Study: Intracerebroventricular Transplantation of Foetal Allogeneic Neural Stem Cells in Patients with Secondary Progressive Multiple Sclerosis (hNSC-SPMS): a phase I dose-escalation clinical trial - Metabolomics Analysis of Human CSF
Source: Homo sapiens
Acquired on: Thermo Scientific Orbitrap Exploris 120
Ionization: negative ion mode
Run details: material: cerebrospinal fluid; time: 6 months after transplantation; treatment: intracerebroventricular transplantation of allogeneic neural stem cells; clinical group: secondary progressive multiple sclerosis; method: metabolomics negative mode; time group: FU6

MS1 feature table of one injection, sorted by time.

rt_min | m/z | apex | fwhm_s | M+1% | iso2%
0.62 | 117.019 | 1.8e5 | 6 | - | -
0.62 | 245.114 | 1.8e5 | 3 | - | -
0.62 | 98.967 | 1.6e5 | 4 | - | -
0.62 | 283.919 | 1.4e5 | 4 | - | -
0.62 | 462.989 | 1.1e5 | 2 | - | -
0.62 | 180.902 | 1.1e5 | 2 | - | -
0.62 | 72.993 | 9.4e4 | 3 | - | -
0.62 | 835.010 | 9.0e4 | 2 | - | -
0.62 | 118.999 | 8.2e4 | 2 | - | -
0.62 | 892.007 | 7.7e4 | 2 | - | -
0.62 | 130.023 | 6.9e4 | 2 | - | -
0.63 | 178.905 | 3.5e5 | 4 | - | -
0.63 | 231.099 | 3.4e5 | 3 | - | -
0.63 | 196.054 | 3.3e5 | 2 | - | -
0.63 | 695.333 | 1.8e5 | 2 | - | -
0.63 | 836.675 | 1.8e5 | 2 | - | -
0.63 | 326.065 | 1.4e5 | 3 | - | -
0.63 | 93.021 | 1.4e5 | 6 | - | -
0.63 | 551.328 | 1.0e5 | 2 | - | -
0.63 | 204.034 | 9.0e4 | 3 | - | -
0.63 | 103.004 | 9.0e4 | 2 | - | -
0.63 | 146.035 | 8.0e4 | 4 | - | -
0.63 | 274.105 | 1.1e6 | 3 | 14 | -
0.63 | 838.005 | 3.0e5 | 2 | 48 | 54
0.63 | 241.012 | 2.8e5 | 3 | - | -
0.63 | 365.246 | 2.6e5 | 4 | 22 | -
0.63 | 837.341 | 2.2e5 | 2 | - | -
0.63 | 355.088 | 1.9e5 | 3 | - | -
0.63 | 288.778 | 1.1e5 | 3 | 63 | -
0.63 | 640.998 | 1.0e5 | 2 | - | -
0.63 | 874.008 | 8.5e4 | 2 | - | -
0.63 | 784.005 | 8.5e4 | 1 | 165 | -
0.63 | 229.012 | 8.4e4 | 1 | - | -
0.63 | 409.986 | 7.5e4 | 2 | - | -
0.63 | 786.334 | 7.1e4 | 2 | - | -
0.64 | 171.006 | 7.1e5 | 3 | - | -
0.64 | 115.004 | 6.6e5 | 3 | - | -
0.64 | 290.088 | 2.1e5 | 4 | - | -
0.64 | 195.811 | 1.6e5 | 4 | - | -
0.64 | 396.115 | 1.5e5 | 3 | - | -
0.64 | 275.125 | 1.4e5 | 3 | - | -
0.64 | 641.664 | 1.3e5 | 2 | - | -
0.64 | 719.149 | 1.2e5 | 3 | - | -
0.64 | 767.335 | 1.2e5 | 1 | - | -
0.64 | 199.805 | 1.2e5 | 3 | - | -
0.64 | 787.000 | 1.1e5 | 2 | - | -
0.64 | 180.900 | 9.4e4 | 3 | - | -
0.64 | 731.999 | 8.0e4 | 2 | - | -
0.64 | 560.140 | 7.7e4 | 2 | - | -
0.64 | 872.010 | 7.6e4 | 2 | - | -
0.64 | 84.009 | 7.4e4 | 3 | - | -
0.64 | 147.030 | 8.3e5 | 3 | - | -
0.64 | 571.112 | 6.9e5 | 4 | 37 | 41
0.64 | 75.009 | 6.0e5 | 4 | - | -
0.64 | 179.056 | 4.5e5 | 3 | - | -
0.64 | 838.671 | 2.3e5 | 1 | - | -
0.64 | 230.067 | 2.1e5 | 3 | - | -
0.64 | 695.999 | 2.1e5 | 2 | - | -
0.64 | 132.030 | 2.0e5 | 3 | - | -
0.64 | 225.062 | 2.0e5 | 3 | - | -
0.64 | 693.336 | 1.7e5 | 2 | - | -
0.64 | 694.001 | 1.6e5 | 2 | - | -
0.64 | 197.973 | 1.6e5 | 3 | - | -
0.64 | 721.147 | 1.2e5 | 2 | 48 | -
0.64 | 873.341 | 1.2e5 | 2 | - | -
0.64 | 803.337 | 1.1e5 | 1 | - | -
0.64 | 836.509 | 1.1e5 | 2 | - | -
0.64 | 261.029 | 1.1e5 | 2 | - | -
0.64 | 730.001 | 1.1e5 | 1 | - | -
0.64 | 411.983 | 1.1e5 | 2 | - | -
0.64 | 99.009 | 1.0e5 | 4 | - | -
0.64 | 185.013 | 1.0e5 | 3 | - | -
0.64 | 177.041 | 9.8e4 | 3 | - | -
0.64 | 461.990 | 8.9e4 | 2 | - | -
0.64 | 802.670 | 8.8e4 | 2 | - | -
0.64 | 517.323 | 8.2e4 | 2 | - | -
0.64 | 301.983 | 8.1e4 | 2 | - | -
0.64 | 678.331 | 7.9e4 | 1 | - | -
0.64 | 766.004 | 7.4e4 | 2 | - | -
0.65 | 166.837 | 1.4e6 | 4 | - | -
0.65 | 105.019 | 9.0e5 | 3 | - | -
0.65 | 497.093 | 8.2e5 | 4 | 32 | 57
0.65 | 140.976 | 5.5e5 | 2 | - | -
0.65 | 142.973 | 4.5e5 | 3 | - | -
0.65 | 70.946 | 3.5e5 | 3 | - | -
0.65 | 195.976 | 3.4e5 | 3 | - | -
0.65 | 193.979 | 3.2e5 | 2 | - | -
0.65 | 645.130 | 3.1e5 | 4 | 44 | 77
0.65 | 87.973 | 2.8e5 | 3 | - | -
0.65 | 836.010 | 2.8e5 | 2 | 82 | -
0.65 | 170.829 | 2.7e5 | 3 | - | -
0.65 | 191.056 | 2.3e5 | 3 | - | -
0.65 | 259.013 | 2.3e5 | 3 | - | -
0.65 | 296.038 | 2.3e5 | 2 | - | -
0.65 | 89.970 | 2.1e5 | 3 | - | -
0.65 | 160.842 | 2.1e5 | 1 | - | -
0.65 | 80.975 | 2.0e5 | 3 | - | -
0.65 | 785.003 | 1.9e5 | 1 | - | -
0.65 | 694.668 | 1.9e5 | 1 | - | -
0.65 | 344.075 | 1.9e5 | 3 | - | -
